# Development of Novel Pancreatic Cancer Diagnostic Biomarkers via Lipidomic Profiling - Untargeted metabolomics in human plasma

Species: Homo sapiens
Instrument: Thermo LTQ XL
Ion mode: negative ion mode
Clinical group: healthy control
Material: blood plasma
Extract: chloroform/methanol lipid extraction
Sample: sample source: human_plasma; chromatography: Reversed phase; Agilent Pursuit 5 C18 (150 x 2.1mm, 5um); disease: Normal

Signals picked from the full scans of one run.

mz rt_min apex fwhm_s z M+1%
213.0 5.36 7.5e4 134 - -
293.2 5.36 7.1e4 7 - -
285.2 5.36 6.9e4 13 - -
201.1 5.36 6.6e4 49 - -
257.2 5.36 6.6e4 9 - -
243.2 5.36 6.5e4 18 - -
313.3 5.36 6.2e4 13 - -
271.2 5.36 6.1e4 13 - -
299.3 5.36 5.9e4 15 - -
215.1 5.36 5.9e4 10 - -
169.0 5.36 4.8e4 541 - -
139.0 5.37 1.0e5 19 - -
187.1 5.37 8.0e4 4 - -
173.1 5.40 1.1e5 5 - -
187.1 5.42 8.4e4 17 - -
165.0 5.43 5.6e4 13 - -
447.4 5.43 4.6e4 4 - -
405.3 5.44 8.3e4 6 - -
419.3 5.44 5.7e4 6 - -
885.5 5.45 1.1e5 14 1 54
433.3 5.45 5.2e4 5 - -
861.5 5.52 6.6e4 13 - -
862.5 5.55 3.4e4 6 - -
243.2 5.66 4.0e4 13 - -
91.0 5.72 7.2e4 5 - -
243.2 5.72 4.8e4 27 - -
293.2 5.72 4.2e4 38 - -
299.3 5.72 3.8e4 21 - -
215.2 5.73 4.2e4 36 - -
355.3 5.73 4.2e4 4 - -
313.3 5.73 3.1e4 8 - -
425.4 5.73 3.1e4 9 - -
257.2 5.74 4.4e4 35 - -
187.1 5.80 6.8e4 29 - -
103.0 5.85 7.8e4 18 - -
130.0 5.85 6.0e4 18 - -
181.0 5.93 1.2e5 30 - -
249.0 5.93 1.0e5 19 - -
729.6 5.93 4.3e4 5 - -
316.9 5.93 3.6e4 11 - -
113.0 5.95 6.7e5 33 - -
187.1 5.95 6.4e4 3 - -
699.6 5.95 3.9e4 3 - -
157.0 5.96 2.9e4 5 - -
187.1 6.01 6.8e4 10 - -
299.3 6.02 2.8e4 10 - -
719.5 6.03 1.6e5 6 1 45
138.0 6.03 2.6e4 6 - -
397.4 6.04 3.2e4 9 - -
653.6 6.05 7.1e4 7 - -
643.6 6.05 4.7e4 6 - -
745.5 6.14 1.9e5 7 1 40
249.0 6.27 6.5e4 16 - -
187.1 6.29 4.7e4 9 - -
293.2 6.31 2.4e4 10 - -
91.0 6.32 7.0e4 15 - -
103.0 6.32 4.4e4 15 - -
130.0 6.32 3.3e4 11 - -
733.5 6.38 6.6e4 7 - -
271.2 6.38 2.5e4 14 - -
145.1 6.39 5.2e4 28 - -
159.1 6.39 4.9e4 26 - -
131.1 6.39 3.3e4 27 - -
117.1 6.39 2.5e4 19 - -
89.0 6.39 2.3e4 17 - -
219.0 6.40 2.3e4 6 - -
173.1 6.41 1.2e5 15 - -
187.1 6.41 6.0e4 15 - -
157.0 6.41 3.3e4 14 - -
285.2 6.41 2.1e4 9 - -
800.5 6.46 3.5e4 5 - -
239.1 6.46 2.2e4 52 - -
138.0 6.48 3.4e4 23 - -
111.0 6.49 1.9e4 14 - -
103.0 6.51 2.4e4 4 - -
824.5 6.52 1.3e5 9 1 46
129.0 6.56 2.7e4 11 - -
250.1 6.58 9.3e4 57 - -
181.0 6.60 1.6e4 3 - -
219.0 6.60 1.5e4 4 - -
800.5 6.63 3.1e4 6 - -
826.6 6.63 3.0e4 11 - -
163.0 6.66 1.2e4 11 - -
737.5 6.71 1.6e4 5 - -
747.6 6.72 3.0e5 8 1 44
145.7 6.72 9.8e3 6 - -
850.6 6.81 8.8e4 9 1 51
762.5 6.86 1.3e4 3 - -
215.2 6.88 1.1e4 14 - -
776.5 6.90 2.0e4 6 - -
582.5 6.94 2.3e4 7 - -
826.6 6.98 1.1e5 8 1 52
251.1 7.05 1.5e4 37 - -
802.6 7.06 1.3e5 13 1 47
129.0 7.06 3.9e4 33 - -
111.0 7.06 1.9e4 33 - -
804.6 7.12 1.6e4 9 - -
103.0 7.22 4.5e4 32 - -
828.6 7.27 5.5e4 21 - -
187.1 7.28 3.8e4 13 - -
